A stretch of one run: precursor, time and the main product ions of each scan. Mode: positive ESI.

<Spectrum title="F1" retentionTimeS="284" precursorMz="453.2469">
<mzs>139.1116 154.1247 233.1566 235.1495 243.1720 251.1050 265.1467 288.1526 297.1394 297.2115 299.1579 351.1838 351.2211 435.2676 450.2620 451.2297 451.2694 453.2469</mzs>
<intensities>126 97 132 97 100 100 110 116 110 106 110 103 110 158 129 158 274 999</intensities>
</Spectrum>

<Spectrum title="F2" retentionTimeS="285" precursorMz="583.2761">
<mzs>99.0455 113.0827 224.0725 227.1243 247.1101 277.1778 296.1859 299.1442 335.1835 395.1638 397.1970 403.4127 437.2532 466.1620 487.3325 581.2877 581.3533 583.2686</mzs>
<intensities>257 264 243 312 284 298 264 361 250 444 264 250 305 250 278 541 506 999</intensities>
</Spectrum>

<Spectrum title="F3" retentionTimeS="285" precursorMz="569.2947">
<mzs>135.1193 139.0410 183.0667 203.1107 213.1114 249.1071 251.1292 260.1054 351.1762 374.2291 381.1838 387.2776 395.2053 400.1990 409.2106 551.3002 567.3135 569.2921</mzs>
<intensities>97 94 127 92 104 124 87 89 127 89 92 107 226 92 119 97 206 999</intensities>
</Spectrum>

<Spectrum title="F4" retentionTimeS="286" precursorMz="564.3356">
<mzs>151.0766 167.1047 171.0992 193.1001 227.1222 248.1724 251.1223 310.1063 318.1856 347.1733 387.2118 415.2254 439.2208 447.2531 529.2998 545.3455 561.3423 562.3531</mzs>
<intensities>441 636 649 467 766 467 999 467 454 480 454 739 506 623 467 636 960 908</intensities>
</Spectrum>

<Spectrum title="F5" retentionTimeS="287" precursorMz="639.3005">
<mzs>125.0946 157.1058 165.0952 187.1226 189.1264 215.0726 225.1171 227.1055 236.0910 315.1636 337.1929 392.1842 437.2230 621.3229 627.7452 637.3214 637.3802 639.3004</mzs>
<intensities>132 140 151 129 125 129 125 125 129 148 144 136 174 166 136 159 288 999</intensities>
</Spectrum>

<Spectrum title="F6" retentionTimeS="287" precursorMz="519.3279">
<mzs>168.1077 175.0962 179.1113 183.1034 228.0608 243.1317 247.0537 262.0781 296.1653 324.1673 328.6540 331.1788 345.2232 399.2436 461.2864 517.2753 517.3080 519.3310</mzs>
<intensities>205 192 223 217 217 192 192 211 205 199 223 217 205 217 298 335 459 999</intensities>
</Spectrum>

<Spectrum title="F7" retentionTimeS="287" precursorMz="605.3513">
<mzs>173.0966 189.1180 191.1046 207.1647 213.0912 227.1310 253.1414 307.1187 365.2213 389.2358 401.2141 414.2644 443.2535 445.2326 517.8035 603.3077 603.3643 605.3535</mzs>
<intensities>523 584 538 507 523 523 553 507 584 538 999 784 553 584 630 584 845 938</intensities>
</Spectrum>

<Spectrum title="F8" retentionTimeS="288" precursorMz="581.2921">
<mzs>193.1417 207.0988 223.0928 274.1425 283.1557 322.2590 395.2059 407.1934 427.2460 435.2317 463.2754 489.2159 502.3409 543.3245 578.3311 579.2617 579.3454 581.3004</mzs>
<intensities>193 188 199 231 231 231 215 188 188 231 462 183 193 188 279 381 526 999</intensities>
</Spectrum>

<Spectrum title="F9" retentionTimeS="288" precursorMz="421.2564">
<mzs>95.0844 107.0391 124.1143 132.0810 137.0943 141.0940 144.0879 163.1155 179.0927 225.1076 267.1284 283.1209 313.1439 319.1884 402.2558 419.2107 419.2719 421.2558</mzs>
<intensities>116 119 119 165 109 119 119 112 112 105 116 102 102 147 112 130 207 999</intensities>
</Spectrum>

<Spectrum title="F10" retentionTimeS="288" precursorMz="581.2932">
<mzs>227.1262 236.0850 262.0911 269.1199 303.1427 305.1640 363.2140 369.1973 390.1559 490.2517 497.3145 518.2297 562.3535 563.3676 578.3394 579.2813 579.3508 581.2958</mzs>
<intensities>176 206 171 166 161 161 236 206 181 181 196 186 211 166 397 206 999 703</intensities>
</Spectrum>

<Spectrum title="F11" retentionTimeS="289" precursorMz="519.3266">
<mzs>101.0593 155.0310 170.0992 175.0725 209.1185 228.1120 258.1117 267.1420 270.1401 318.3244 329.1958 465.3049 471.3102 502.2697 516.4767 517.2490 517.3129 519.3291</mzs>
<intensities>149 153 162 145 174 166 216 166 187 166 149 158 149 158 149 514 211 999</intensities>
</Spectrum>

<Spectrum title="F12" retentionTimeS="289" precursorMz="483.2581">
<mzs>101.0613 171.0955 175.1068 177.1074 213.1252 223.0995 228.0428 238.1119 263.1852 269.1351 297.1807 300.0956 313.1650 412.1958 467.3028 481.2454 481.2890 483.2551</mzs>
<intensities>240 270 263 300 278 278 248 240 255 368 293 263 240 240 308 315 383 999</intensities>
</Spectrum>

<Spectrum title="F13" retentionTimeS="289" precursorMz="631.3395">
<mzs>179.0394 191.1404 205.1432 227.1294 228.1344 239.0655 249.1869 256.0585 265.1045 294.1809 323.1320 333.1642 403.3208 492.2557 590.2490 599.4123 610.3295 631.3452</mzs>
<intensities>535 464 506 999 464 520 535 478 676 506 450 619 520 478 478 520 464 676</intensities>
</Spectrum>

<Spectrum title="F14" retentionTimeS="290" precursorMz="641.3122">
<mzs>95.0862 143.0855 174.9881 179.1085 197.1168 207.1360 228.0457 275.0828 303.1528 317.1562 395.2087 425.2147 609.3601 625.3207 632.6292 639.2932 639.3362 641.3161</mzs>
<intensities>290 228 234 240 222 271 278 308 222 234 253 253 290 278 228 290 487 999</intensities>
</Spectrum>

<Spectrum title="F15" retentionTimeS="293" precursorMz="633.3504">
<mzs>245.1409 251.1241 349.2151 367.2725 402.2285 427.2260 433.2627 433.6905 441.2379 443.2364 488.1404 497.8061 500.2350 597.3300 631.3121 631.3342 631.3435 633.3552</mzs>
<intensities>825 639 441 430 476 511 488 418 418 709 418 430 453 488 964 581 453 999</intensities>
</Spectrum>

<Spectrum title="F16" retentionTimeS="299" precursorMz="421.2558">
<mzs>84.0564 149.0690 155.0682 204.0723 231.1087 242.1454 246.1408 249.2185 257.1177 260.1443 304.1457 342.6824 374.1602 383.2736 405.2172 419.2492 419.2795 421.2589</mzs>
<intensities>294 353 269 294 243 227 285 235 294 260 235 285 243 243 269 437 369 999</intensities>
</Spectrum>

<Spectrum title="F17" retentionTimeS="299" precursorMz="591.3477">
<mzs>123.0797 184.1355 227.1276 249.1493 277.2277 321.1627 369.2292 388.2427 403.2450 409.2188 413.2176 505.2826 553.3651 555.3101 555.3907 573.3137 589.3349 591.3492</mzs>
<intensities>490 361 361 490 574 389 444 444 426 999 555 389 407 500 398 389 546 647</intensities>
</Spectrum>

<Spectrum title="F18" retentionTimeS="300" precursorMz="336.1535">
<mzs>95.0762 125.0859 125.1015 135.1195 136.0471 138.0482 165.0928 176.8850 207.0949 229.0607 241.1734 259.0822 275.1461 284.0602 303.2019 312.1441 314.1564 327.2082</mzs>
<intensities>555 777 755 999 599 688 688 599 866 777 621 599 688 666 644 621 577 999</intensities>
</Spectrum>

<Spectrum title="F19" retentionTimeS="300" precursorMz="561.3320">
<mzs>123.0562 147.1133 167.1075 189.1140 197.0752 217.1661 325.1688 333.2045 339.6772 365.1930 367.1594 387.2232 409.2257 421.2578 470.2130 543.3193 552.0263 559.3259</mzs>
<intensities>454 393 847 555 373 373 434 343 343 363 383 403 494 343 434 595 343 999</intensities>
</Spectrum>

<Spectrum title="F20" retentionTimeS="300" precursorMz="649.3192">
<mzs>97.0677 220.1107 227.1311 233.1142 249.0614 261.1282 266.9691 269.1080 300.1580 307.1656 335.1813 339.1892 339.2516 369.1617 437.2061 569.8308 647.3378 647.4137</mzs>
<intensities>506 619 577 577 549 520 689 478 478 478 647 563 478 520 619 549 999 535</intensities>
</Spectrum>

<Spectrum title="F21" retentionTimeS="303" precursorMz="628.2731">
<mzs>159.1164 173.0676 177.0542 197.1195 213.1124 227.1303 258.1658 263.0798 286.2758 384.2109 423.1802 439.1694 443.2131 453.1837 469.2467 609.3262 625.3770 626.3506</mzs>
<intensities>421 469 409 518 409 794 542 999 409 445 445 674 481 686 409 433 421 626</intensities>
</Spectrum>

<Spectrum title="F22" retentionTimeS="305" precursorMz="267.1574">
<mzs>95.0958 107.0863 109.1029 150.0599 189.1245 199.0842 206.1023 209.1210 215.1511 217.0950 228.0935 231.1565 237.1168 239.0281 249.1385 251.1646 251.1994 255.0902</mzs>
<intensities>631 631 920 604 552 683 552 552 894 736 657 736 789 736 894 657 999 657</intensities>
</Spectrum>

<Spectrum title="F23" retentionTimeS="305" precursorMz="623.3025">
<mzs>163.1100 209.0803 211.0914 227.1241 267.1537 271.1756 295.1476 297.2314 338.2392 435.1978 437.2108 438.2183 585.3181 620.5197 621.3201 621.3805 621.3986 623.3022</mzs>
<intensities>32 63 22 38 23 22 38 25 25 106 69 29 26 23 47 38 49 999</intensities>
</Spectrum>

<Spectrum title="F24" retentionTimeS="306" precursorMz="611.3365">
<mzs>133.1011 163.0718 169.0899 169.1262 183.1143 201.1349 213.1128 267.0886 305.1319 323.6611 347.2419 402.9878 442.7327 444.7127 549.3792 608.3738 609.3160 611.3386</mzs>
<intensities>279 262 303 311 262 262 295 270 262 262 295 270 270 336 270 295 377 999</intensities>
</Spectrum>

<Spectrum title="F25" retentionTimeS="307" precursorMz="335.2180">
<mzs>137.0962 147.1128 152.1086 156.1409 165.0897 167.1044 167.1456 187.1168 219.0771 235.0940 242.0982 245.0771 269.2182 275.2806 295.2229 317.0848 317.1451 335.2174</mzs>
<intensities>197 212 227 265 197 197 250 227 288 204 250 288 212 235 272 227 212 999</intensities>
</Spectrum>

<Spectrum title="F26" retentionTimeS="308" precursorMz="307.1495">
<mzs>97.1007 125.0950 178.0879 181.0429 189.1126 193.1162 227.0592 231.1078 235.0828 245.0693 246.0711 248.0557 259.0876 263.0519 263.0818 264.0768 298.1474 307.1474</mzs>
<intensities>204 307 170 176 193 284 437 170 244 846 221 182 182 267 999 176 227 534</intensities>
</Spectrum>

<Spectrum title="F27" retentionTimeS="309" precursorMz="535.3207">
<mzs>139.1135 150.0914 163.0387 184.9816 187.1030 191.1015 205.1084 233.1042 235.1702 245.0756 294.1390 314.2309 327.2537 349.1964 497.3423 531.2957 533.3047 535.3194</mzs>
<intensities>300 317 317 268 284 268 309 317 276 300 276 284 300 577 366 300 593 999</intensities>
</Spectrum>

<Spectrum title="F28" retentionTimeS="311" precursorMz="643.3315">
<mzs>189.1088 211.0956 227.1267 302.0950 383.2004 384.2265 397.2124 415.2315 437.2115 437.2986 453.1797 455.2220 471.1902 483.2520 607.3126 625.3163 641.2880 641.3613</mzs>
<intensities>414 317 999 374 414 357 503 723 325 317 374 447 512 349 398 333 999 357</intensities>
</Spectrum>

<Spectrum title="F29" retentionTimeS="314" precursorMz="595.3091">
<mzs>141.0488 165.0873 167.0686 171.1004 175.1066 189.0872 189.1126 202.0740 235.1248 269.1858 315.0812 397.1926 409.1896 437.2180 440.7242 592.3292 593.3308 595.3068</mzs>
<intensities>156 174 183 165 165 165 196 161 161 161 156 165 170 192 178 210 339 999</intensities>
</Spectrum>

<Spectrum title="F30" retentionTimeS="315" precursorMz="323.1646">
<mzs>129.0644 133.0668 137.0217 176.0825 177.0916 183.0988 189.0908 197.1278 209.1066 247.1097 253.0967 277.1442 282.1328 289.2113 293.1362 305.1409 321.2086 323.1643</mzs>
<intensities>135 168 131 416 168 186 365 131 135 131 128 179 128 179 150 150 146 999</intensities>
</Spectrum>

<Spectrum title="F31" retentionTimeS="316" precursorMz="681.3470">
<mzs>127.1116 184.0735 269.1563 339.1677 367.2162 414.6774 437.2151 470.1860 493.2440 494.2451 529.2443 589.3321 665.3489 678.3307 679.3593 679.3970 679.4568 681.3469</mzs>
<intensities>156 243 101 119 125 104 107 101 125 261 107 116 113 122 171 107 171 999</intensities>
</Spectrum>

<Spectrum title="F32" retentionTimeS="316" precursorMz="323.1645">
<mzs>107.0502 147.0809 151.0738 152.0793 153.1224 161.0591 166.0944 167.1098 175.0302 176.0826 177.0250 177.0880 269.1116 305.2158 308.1069 321.1992 321.2532 323.1663</mzs>
<intensities>114 123 114 87 78 80 82 144 89 317 82 123 137 96 80 100 82 999</intensities>
</Spectrum>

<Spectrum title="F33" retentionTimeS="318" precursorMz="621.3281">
<mzs>128.0812 155.1026 191.1456 211.0927 214.1329 247.1693 259.1490 268.1478 309.1669 339.2169 373.1701 387.1480 389.2067 397.2495 465.1688 530.3032 619.3621 621.3289</mzs>
<intensities>142 138 166 133 133 133 142 133 133 138 150 146 138 142 138 133 222 999</intensities>
</Spectrum>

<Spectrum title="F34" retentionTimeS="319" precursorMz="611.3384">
<mzs>125.0988 139.1112 227.1243 231.1200 251.1770 272.0881 293.2075 407.2084 427.2352 437.2479 440.2012 513.2760 524.0565 592.3643 608.3004 609.3189 609.3542 611.3392</mzs>
<intensities>254 114 105 108 105 133 127 105 145 102 105 108 108 105 133 167 102 999</intensities>
</Spectrum>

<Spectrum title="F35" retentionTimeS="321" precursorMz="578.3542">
<mzs>97.1008 189.1126 197.0496 199.0956 267.1542 293.2079 312.1857 337.1005 355.2068 458.7015 468.2062 485.3250 507.7558 521.2983 532.2588 561.3076 569.8201 575.3223</mzs>
<intensities>576 768 512 410 935 423 474 833 756 487 474 461 474 448 448 423 436 999</intensities>
</Spectrum>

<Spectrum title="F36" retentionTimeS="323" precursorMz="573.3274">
<mzs>84.0490 151.0546 173.0938 191.1485 227.1286 257.1205 261.1136 285.0675 286.1142 337.1086 384.2227 385.2252 386.2291 404.1927 415.2035 419.2076 553.3311 555.3081</mzs>
<intensities>279 330 279 301 999 301 294 287 345 529 360 353 323 301 338 294 316 720</intensities>
</Spectrum>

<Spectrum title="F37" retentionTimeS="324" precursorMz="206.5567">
<mzs>81.0312 103.9463 104.9946 105.0338 105.0721 106.0378 139.9841 159.1213 160.9933 177.0567 178.9724 179.0024 195.0446 196.9852 197.0131 198.0207 200.9826 204.0490</mzs>
<intensities>180 97 118 999 326 291 153 187 160 173 139 166 236 208 125 187 201 118</intensities>
</Spectrum>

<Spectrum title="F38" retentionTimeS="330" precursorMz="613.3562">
<mzs>125.0953 167.1070 175.1327 189.1119 225.0717 227.1299 253.1440 265.1524 283.1537 369.2268 387.2329 425.2578 435.2396 453.2441 595.3461 610.3383 611.3310 613.3642</mzs>
<intensities>442 241 241 342 261 999 268 241 396 764 503 261 248 295 476 275 369 275</intensities>
</Spectrum>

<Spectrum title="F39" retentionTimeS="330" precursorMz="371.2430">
<mzs>93.0735 97.1028 112.9682 125.0954 127.1138 189.1163 191.1154 227.1263 231.0477 235.0852 235.1371 252.1662 308.1279 323.2212 369.2176 369.2604 369.2949 371.2420</mzs>
<intensities>141 115 115 134 160 264 163 163 115 123 126 145 126 130 141 123 163 999</intensities>
</Spectrum>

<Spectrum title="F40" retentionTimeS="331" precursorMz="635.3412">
<mzs>83.0496 99.0830 163.1170 203.1768 249.1075 264.1873 302.2103 337.1085 338.1050 363.2135 393.6998 410.2126 453.1833 455.3255 486.7959 633.3599 633.4271 635.3412</mzs>
<intensities>205 178 194 200 227 189 194 340 286 248 221 221 184 184 189 254 227 999</intensities>
</Spectrum>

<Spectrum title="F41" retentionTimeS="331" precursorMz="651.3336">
<mzs>105.0640 119.0834 151.0350 151.0766 187.1552 190.1640 263.0847 295.1960 337.1003 350.1207 351.1275 391.1749 411.2345 442.2852 486.7871 648.3428 649.3503 651.3383</mzs>
<intensities>215 263 191 191 197 191 197 233 634 215 221 197 233 203 221 233 455 999</intensities>
</Spectrum>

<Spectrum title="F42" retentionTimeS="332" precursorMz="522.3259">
<mzs>93.0717 106.0504 107.0536 149.0598 150.0676 169.1267 193.0948 275.1360 293.1074 294.0854 312.1334 337.1276 338.2032 360.2744 361.2578 369.2303 519.3307 519.6589</mzs>
<intensities>448 413 390 723 402 379 379 390 539 390 402 574 379 999 609 413 620 390</intensities>
</Spectrum>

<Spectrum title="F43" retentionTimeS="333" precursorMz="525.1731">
<mzs>95.0886 125.0946 177.1259 185.1338 202.1393 203.1457 233.1960 236.1185 241.1463 267.1576 272.1446 325.1720 339.2475 360.2746 378.2155 393.2379 523.3099 525.1758</mzs>
<intensities>39 39 45 36 38 40 51 42 39 66 39 42 38 71 44 44 89 999</intensities>
</Spectrum>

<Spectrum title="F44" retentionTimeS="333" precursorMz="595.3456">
<mzs>97.1029 121.0603 167.1048 191.1084 213.1667 284.1371 292.1213 297.1978 303.2258 305.1743 337.2331 371.2418 411.2178 470.8821 559.4008 592.3603 593.3425 595.3461</mzs>
<intensities>141 141 137 137 137 166 137 149 149 188 137 269 145 141 145 184 175 999</intensities>
</Spectrum>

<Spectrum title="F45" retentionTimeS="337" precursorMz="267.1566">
<mzs>140.1043 147.1178 166.0918 195.0864 209.1103 212.2080 221.0685 221.1928 228.0695 233.1886 238.2283 245.8122 249.1456 250.1367 251.1614 251.2045 260.0698 267.1555</mzs>
<intensities>293 275 229 202 293 229 192 220 247 293 394 247 202 192 312 238 211 999</intensities>
</Spectrum>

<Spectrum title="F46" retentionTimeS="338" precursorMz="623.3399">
<mzs>151.0544 162.0614 176.1040 196.1169 207.1376 220.1279 281.1001 285.1379 291.1313 293.2123 435.2452 436.2458 437.2095 437.2568 497.5268 549.4590 621.3813 623.3424</mzs>
<intensities>150 150 163 163 159 146 146 146 154 180 219 184 189 154 167 150 296 999</intensities>
</Spectrum>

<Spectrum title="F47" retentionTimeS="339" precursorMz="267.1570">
<mzs>135.1052 144.1042 152.0668 181.1261 190.1637 209.1093 223.1250 234.1179 249.1416 249.1862 251.2047 267.1574</mzs>
<intensities>53 200 160 100 40 87 133 200 153 93 160 999</intensities>
</Spectrum>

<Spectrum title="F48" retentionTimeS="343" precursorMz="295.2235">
<mzs>121.0976 135.1145 153.0903 162.0994 165.1000 176.1066 177.1256 219.1273 219.1787 234.1790 237.1107 237.1444 251.1992 261.1725 275.1585 277.1971 283.0366 295.2250</mzs>
<intensities>215 206 239 182 297 206 239 182 248 248 190 173 173 215 239 223 173 999</intensities>
</Spectrum>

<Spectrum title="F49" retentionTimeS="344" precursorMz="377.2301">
<mzs>114.0970 175.0168 182.0708 193.0777 203.0801 218.1644 224.0959 236.0508 249.0669 249.1487 289.2281 317.2146 353.1976 356.6868 357.6993 359.2394 375.1615 377.2257</mzs>
<intensities>201 201 187 180 153 160 257 194 215 166 194 187 215 215 305 222 187 999</intensities>
</Spectrum>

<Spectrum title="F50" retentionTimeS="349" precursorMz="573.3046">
<mzs>95.0882 98.1220 166.1458 221.2316 224.1350 266.1364 293.2071 311.1838 313.2753 315.2016 347.1906 361.2073 367.2122 369.2115 379.6730 519.2861 536.3375 571.3065</mzs>
<intensities>107 117 117 110 143 120 110 110 999 120 120 104 146 188 104 117 123 120</intensities>
</Spectrum>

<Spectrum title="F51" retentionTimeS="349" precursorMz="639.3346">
<mzs>95.0882 137.0638 179.0587 183.0990 221.1161 227.1312 269.1847 313.1805 347.6620 361.2387 363.1895 379.4286 385.2697 423.2010 459.2393 471.2233 637.3621 639.3340</mzs>
<intensities>228 216 234 228 308 296 234 308 240 216 228 216 284 222 234 216 999 863</intensities>
</Spectrum>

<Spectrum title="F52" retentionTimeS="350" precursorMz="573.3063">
<mzs>171.1010 199.0092 211.1375 257.1533 301.0112 313.2769 313.3234 381.2201 387.2591 521.3455 553.3505 555.4167 556.2980 557.3324 559.2562 559.2938 571.3527 573.3067</mzs>
<intensities>191 197 191 186 191 999 276 234 345 197 223 186 335 197 197 197 229 229</intensities>
</Spectrum>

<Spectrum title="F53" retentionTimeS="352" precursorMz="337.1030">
<mzs>123.1181 135.1195 139.1094 151.0891 165.0544 165.1286 171.0956 175.1491 181.1240 222.9146 243.1692 246.0315 257.1913 299.6752 314.2199 321.2413 335.1801 335.2189</mzs>
<intensities>649 799 973 899 424 999 574 749 500 450 699 649 774 474 624 674 874 699</intensities>
</Spectrum>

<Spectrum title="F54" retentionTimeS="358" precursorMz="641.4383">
<mzs>115.0733 201.1662 229.1597 255.1252 268.1444 293.1907 337.1054 345.2338 349.1932 368.2391 436.3260 461.2682 467.3187 491.3229 605.4295 623.4316 639.3823 641.4431</mzs>
<intensities>219 286 286 238 256 213 353 238 219 207 256 231 286 238 396 999 305 457</intensities>
</Spectrum>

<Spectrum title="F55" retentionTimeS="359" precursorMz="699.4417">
<mzs>123.0799 195.1110 212.0945 213.1247 251.1357 271.1393 277.2099 321.1506 325.2392 367.2722 511.3399 549.3459 663.4123 681.4294 683.4521 696.3887 697.4214 699.4440</mzs>
<intensities>104 80 82 94 94 89 101 87 84 87 142 89 111 118 106 116 234 999</intensities>
</Spectrum>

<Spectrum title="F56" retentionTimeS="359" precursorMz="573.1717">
<mzs>93.0560 109.1485 171.1047 192.1156 215.0646 227.0642 227.1257 231.1380 313.2721 369.2212 393.2287 425.1273 426.6973 451.1398 545.2740 553.3628 571.2911 573.1716</mzs>
<intensities>64 61 50 49 47 52 96 52 58 50 52 53 59 50 47 61 67 999</intensities>
</Spectrum>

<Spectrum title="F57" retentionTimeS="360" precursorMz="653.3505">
<mzs>93.0598 137.1310 139.1345 179.1000 191.1456 239.1159 245.1482 319.2050 372.2004 393.1931 437.2156 439.2317 449.2139 465.2436 465.3031 639.4376 651.3625 653.3469</mzs>
<intensities>83 90 92 90 85 80 87 90 85 85 94 87 96 301 103 85 158 999</intensities>
</Spectrum>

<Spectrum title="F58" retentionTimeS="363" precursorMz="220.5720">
<mzs>105.0339 161.0934 162.1021 163.0746 179.0058 197.0093 201.1381 202.8646 203.0405 203.0689 203.1058 209.0636 210.0408 211.7906 215.0214 215.1337 216.0314 219.0067</mzs>
<intensities>999 219 298 105 482 666 272 166 158 298 237 315 158 210 973 105 280 245</intensities>
</Spectrum>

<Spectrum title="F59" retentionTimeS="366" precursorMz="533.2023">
<mzs>97.1027 105.0332 109.0967 161.1273 163.0745 164.0755 240.0946 298.0631 301.1092 319.0491 362.1277 362.6770 363.1303 373.2173 374.1786 381.0991 399.1104 521.2375</mzs>
<intensities>160 200 160 156 320 140 140 144 208 244 999 152 316 192 152 176 180 152</intensities>
</Spectrum>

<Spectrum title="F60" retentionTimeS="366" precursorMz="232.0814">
<mzs>105.0339 106.0358 106.0645 149.0127 160.9879 162.0006 163.0720 175.0116 178.9671 179.0020 196.9908 197.0117 209.0404 209.0625 215.0233 216.0224 218.0733 220.0304</mzs>
<intensities>999 204 239 183 218 141 401 204 190 485 204 450 260 485 718 183 570 260</intensities>
</Spectrum>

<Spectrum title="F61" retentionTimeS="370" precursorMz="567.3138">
<mzs>149.0975 166.0889 197.0773 207.1067 208.1282 225.1462 265.1391 365.1366 366.1395 395.7403 409.2118 504.2826 523.3040 551.3408 564.6630 564.8002 565.3621 567.3152</mzs>
<intensities>181 181 214 241 258 192 176 571 296 187 176 176 192 225 187 247 340 999</intensities>
</Spectrum>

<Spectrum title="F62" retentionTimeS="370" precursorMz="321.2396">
<mzs>105.0719 113.0547 138.0935 161.0890 215.0806 245.2316 262.1481 269.1557 305.1559 305.2325 321.2377</mzs>
<intensities>150 216 191 175 308 175 216 233 175 208 999</intensities>
</Spectrum>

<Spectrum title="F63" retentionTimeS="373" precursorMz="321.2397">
<mzs>151.1079 179.2172 183.1388 196.0746 197.0993 197.2308 201.0753 239.0245 247.1279 259.0425 263.2293 274.2568 302.1644 303.2142 304.1895 316.1063 321.2393</mzs>
<intensities>162 270 216 117 171 180 189 126 225 162 252 270 225 135 261 180 999</intensities>
</Spectrum>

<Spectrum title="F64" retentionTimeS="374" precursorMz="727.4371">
<mzs>89.0654 217.1986 219.1210 221.1390 227.1263 245.1907 247.2021 261.1687 265.1549 451.2357 469.3497 537.3476 551.3041 650.4118 719.6237 724.9608 725.4534 727.4324</mzs>
<intensities>154 165 250 301 162 158 220 154 191 180 253 169 169 162 162 220 470 999</intensities>
</Spectrum>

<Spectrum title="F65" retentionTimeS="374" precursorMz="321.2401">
<mzs>108.0464 137.0937 138.0935 185.0085 231.1742 241.0732 245.0566 245.1845 265.1390 291.0762 299.1154 303.2246 304.1841 314.1125 319.1693 319.2227 321.2382</mzs>
<intensities>183 177 171 133 164 152 152 114 101 190 177 158 158 89 126 171 999</intensities>
</Spectrum>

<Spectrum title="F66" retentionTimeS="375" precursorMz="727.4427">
<mzs>89.0637 117.0900 144.0755 177.1074 227.1708 247.2082 291.2289 386.2231 407.2062 452.2292 459.7206 469.3523 580.0088 637.3951 709.4653 724.9570 725.4504 727.4327</mzs>
<intensities>126 207 193 203 133 165 130 161 144 154 130 309 154 151 193 249 343 999</intensities>
</Spectrum>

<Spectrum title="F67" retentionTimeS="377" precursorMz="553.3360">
<mzs>227.1288 242.2872 264.1513 343.1791 343.2549 359.1695 369.2207 375.3039 426.2699 463.4431 524.3073 546.2981 550.3463 550.6230 551.3224 551.3333 551.3510 553.3336</mzs>
<intensities>102 99 109 112 158 102 136 102 99 115 118 136 146 155 220 254 264 999</intensities>
</Spectrum>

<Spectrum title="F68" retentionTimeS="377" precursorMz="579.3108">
<mzs>117.0944 120.0522 123.0469 183.1121 189.1051 193.0720 195.0973 217.0039 227.1289 301.1429 307.1912 333.2397 378.2146 381.2455 424.2401 571.3224 577.3271 579.3115</mzs>
<intensities>112 105 112 112 115 105 108 105 105 234 122 119 115 119 105 129 268 999</intensities>
</Spectrum>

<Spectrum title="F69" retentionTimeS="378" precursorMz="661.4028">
<mzs>149.0977 173.0621 177.1093 223.1275 305.0936 361.1819 437.3395 451.3094 453.3509 463.2845 486.2871 618.8490 645.3741 659.3790 659.3943 659.4087 659.4469 661.3982</mzs>
<intensities>128 128 159 131 135 177 163 177 170 138 170 131 142 166 156 223 177 999</intensities>
</Spectrum>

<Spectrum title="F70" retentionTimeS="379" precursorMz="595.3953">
<mzs>99.0431 144.1184 155.0676 161.1346 199.0951 199.1288 218.1199 283.2015 285.1172 291.2370 319.2253 337.7003 338.2311 372.2350 475.1685 495.2585 577.3940 593.3698</mzs>
<intensities>365 365 327 999 336 374 346 374 327 528 816 346 355 346 365 471 480 836</intensities>
</Spectrum>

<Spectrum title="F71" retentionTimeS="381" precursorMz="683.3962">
<mzs>257.0722 257.1009 305.1979 368.2808 385.2287 393.2172 425.2467 458.2573 473.3474 478.2430 495.3336 497.3352 527.2663 637.3541 638.3325 665.4354 681.4268 683.4031</mzs>
<intensities>219 206 226 226 206 200 200 206 219 226 200 329 200 367 239 303 554 999</intensities>
</Spectrum>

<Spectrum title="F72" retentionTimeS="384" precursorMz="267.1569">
<mzs>97.0986 133.0964 169.0768 189.0913 214.1558 214.1966 231.0502 249.1797 251.2399 267.1547</mzs>
<intensities>324 368 272 228 254 280 131 210 237 999</intensities>
</Spectrum>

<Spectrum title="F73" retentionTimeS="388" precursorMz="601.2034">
<mzs>162.1020 181.1181 185.0577 227.1261 233.0773 338.2024 341.2858 365.1463 368.1129 370.2634 381.0932 382.0968 450.2021 480.1713 584.3774 599.3208 599.3643 601.2017</mzs>
<intensities>78 78 90 105 178 95 85 76 83 83 251 144 76 115 132 83 97 999</intensities>
</Spectrum>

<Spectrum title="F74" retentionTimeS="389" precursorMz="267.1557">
<mzs>87.0437 161.1348 175.1196 197.1110 207.0927 207.1386 235.0850 243.1064 249.1393 249.2273 261.0406 267.1546</mzs>
<intensities>204 170 129 170 82 156 109 136 88 217 238 999</intensities>
</Spectrum>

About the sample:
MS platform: maXis
Method: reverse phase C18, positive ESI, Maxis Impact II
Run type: blank
Dataset: Lululemon clothes study
